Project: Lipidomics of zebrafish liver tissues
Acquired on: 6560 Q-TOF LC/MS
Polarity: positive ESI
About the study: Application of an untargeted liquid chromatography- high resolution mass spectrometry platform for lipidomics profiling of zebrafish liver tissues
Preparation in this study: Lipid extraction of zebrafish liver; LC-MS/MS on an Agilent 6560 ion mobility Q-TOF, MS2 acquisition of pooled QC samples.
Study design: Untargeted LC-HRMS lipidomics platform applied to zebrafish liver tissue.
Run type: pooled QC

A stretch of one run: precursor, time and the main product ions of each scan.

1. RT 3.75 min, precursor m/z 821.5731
89.060 (64), 313.312 (19), 357.332 (43), 405.201 (23), 426.863 (33), 571.332 (17), 608.390 (28), 694.489 (27), 730.094 (24), 804.055 (35), 813.052 (104), 816.882 (47), 821.569 (999)

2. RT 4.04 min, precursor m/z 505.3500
87.043 (303), 201.112 (188), 266.999 (110), 326.969 (281), 401.984 (133), 505.351 (999)

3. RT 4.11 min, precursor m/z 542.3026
128.956 (505), 167.084 (630), 327.202 (327), 423.335 (999), 507.084 (475), 525.399 (580)

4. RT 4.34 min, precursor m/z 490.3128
81.018 (961), 104.993 (229), 113.060 (409), 220.167 (237), 221.178 (297), 222.183 (366), 222.933 (204), 227.086 (209), 250.180 (999), 266.176 (236), 267.180 (310), 309.278 (231), 362.306 (322), 397.183 (125), 404.197 (171), 406.293 (180), 407.768 (98), 408.225 (135), 417.386 (58), 453.218 (316), 455.338 (179), 475.001 (111)

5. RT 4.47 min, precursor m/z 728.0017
90.062 (482), 98.105 (470), 161.118 (176), 259.113 (269), 309.192 (162), 331.169 (150), 342.368 (271), 557.443 (117), 719.484 (575), 727.996 (999)

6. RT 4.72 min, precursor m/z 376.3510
69.071 (393), 73.009 (54), 85.104 (123), 86.106 (999), 97.101 (274), 98.058 (829), 197.079 (152), 300.292 (228)

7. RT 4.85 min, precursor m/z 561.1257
127.084 (127), 345.186 (189), 525.891 (376), 526.882 (47), 561.127 (999)

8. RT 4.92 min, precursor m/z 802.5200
125.059 (165), 201.111 (221), 413.265 (999), 471.286 (125), 648.353 (115), 702.578 (43), 758.896 (299)

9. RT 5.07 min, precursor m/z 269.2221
104.991 (999), 161.133 (79), 186.997 (147)

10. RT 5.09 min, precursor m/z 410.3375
137.132 (412), 151.077 (536), 329.244 (192), 365.224 (999)

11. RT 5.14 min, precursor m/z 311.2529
64.976 (999), 81.069 (454), 104.988 (558), 237.116 (78)

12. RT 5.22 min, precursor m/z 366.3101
86.104 (473), 113.059 (999), 147.043 (513), 335.140 (876)

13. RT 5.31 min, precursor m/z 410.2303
83.083 (177), 95.045 (82), 104.989 (48), 155.143 (183), 328.233 (42), 329.242 (999)

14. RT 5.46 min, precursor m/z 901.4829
262.924 (112), 266.249 (84), 287.990 (118), 360.256 (282), 595.178 (47), 623.504 (257), 624.503 (999), 625.501 (73), 788.130 (48), 901.476 (235)

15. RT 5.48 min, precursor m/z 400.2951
97.099 (691), 100.111 (622), 101.058 (353), 343.128 (718), 382.405 (999)

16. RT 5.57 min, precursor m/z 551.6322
60.054 (143), 73.047 (86), 89.059 (125), 197.118 (119), 221.083 (296), 223.063 (180), 241.198 (31), 248.989 (42), 266.999 (88), 281.051 (588), 322.273 (36), 341.014 (41), 355.070 (697), 416.038 (45), 429.081 (81), 469.329 (264), 492.720 (30), 551.632 (999)

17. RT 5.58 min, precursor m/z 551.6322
147.066 (153), 221.084 (157), 223.063 (52), 281.049 (454), 343.175 (46), 355.070 (999), 370.980 (96), 371.098 (270), 429.083 (87), 445.120 (307), 459.404 (87), 469.328 (168), 515.471 (49), 534.458 (41), 551.629 (925)

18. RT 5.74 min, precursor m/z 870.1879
133.085 (999), 503.853 (148), 556.883 (247), 685.512 (206), 787.522 (313), 811.469 (484)

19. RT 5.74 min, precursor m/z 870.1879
155.104 (360), 184.068 (999), 538.144 (532), 791.076 (324), 810.345 (214)

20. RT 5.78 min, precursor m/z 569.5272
133.085 (249), 160.912 (519), 241.214 (213), 371.226 (999), 520.860 (164)

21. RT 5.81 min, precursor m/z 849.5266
60.054 (69), 221.084 (229), 281.050 (415), 297.082 (138), 341.020 (213), 355.070 (999), 371.101 (723), 415.037 (96), 429.090 (485), 445.122 (238), 489.051 (52), 503.112 (203), 519.134 (150), 720.864 (77)

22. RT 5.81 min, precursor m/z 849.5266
149.044 (138), 173.096 (71), 221.082 (129), 223.062 (164), 281.052 (290), 295.153 (93), 297.082 (189), 324.991 (51), 355.071 (669), 371.102 (999), 371.408 (42), 372.227 (46), 385.268 (47), 429.087 (211), 431.068 (56), 445.119 (486), 463.133 (113), 503.103 (420), 519.136 (127), 549.061 (155), 566.324 (47), 577.123 (60), 628.697 (105), 683.005 (145), 685.434 (57), 761.264 (48), 791.456 (196), 799.166 (74), 815.216 (91)

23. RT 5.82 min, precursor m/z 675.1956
102.059 (118), 184.074 (400), 357.235 (383), 358.066 (65), 372.172 (42), 431.082 (112), 494.040 (36), 508.080 (166), 675.197 (999)

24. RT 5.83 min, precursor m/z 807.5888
147.066 (220), 163.081 (92), 164.005 (207), 169.121 (168), 183.104 (137), 184.076 (999), 185.075 (164), 221.085 (206), 245.223 (140), 281.173 (119), 281.249 (390), 282.223 (239), 326.964 (87), 355.068 (102), 462.943 (127), 475.004 (308), 549.019 (145), 550.016 (178), 623.506 (235), 684.012 (223), 685.005 (180), 807.596 (236)

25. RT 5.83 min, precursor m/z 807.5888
184.075 (457), 186.077 (69), 228.985 (108), 253.220 (196), 281.245 (219), 342.017 (250), 342.049 (80), 415.041 (41), 442.304 (104), 475.003 (207), 476.996 (58), 623.508 (202), 639.084 (91), 650.995 (73), 670.137 (140), 683.011 (87), 685.005 (102), 771.529 (124), 772.071 (137), 807.583 (999)

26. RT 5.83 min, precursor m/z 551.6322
167.105 (96), 262.249 (91), 298.274 (36), 304.972 (101), 341.019 (29), 469.330 (221), 551.634 (999)

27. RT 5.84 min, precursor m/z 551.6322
76.075 (71), 104.993 (24), 211.091 (47), 241.156 (73), 285.251 (69), 298.349 (111), 469.332 (60), 551.630 (999)

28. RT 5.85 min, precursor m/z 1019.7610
81.068 (144), 89.058 (206), 133.085 (42), 239.145 (76), 281.243 (249), 355.276 (73), 521.382 (999), 554.384 (50), 751.397 (53), 808.713 (49), 827.527 (65)

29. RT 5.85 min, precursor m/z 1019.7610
208.146 (174), 220.127 (208), 247.153 (122), 521.380 (999), 522.257 (42), 522.383 (89), 553.378 (152)

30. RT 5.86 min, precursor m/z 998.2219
85.100 (113), 89.059 (595), 117.087 (167), 201.114 (493), 213.830 (106), 245.133 (168), 252.163 (290), 281.246 (855), 309.275 (289), 432.264 (135), 475.004 (132), 511.218 (252), 679.854 (115), 890.619 (85), 900.555 (51), 989.699 (407), 998.219 (999)
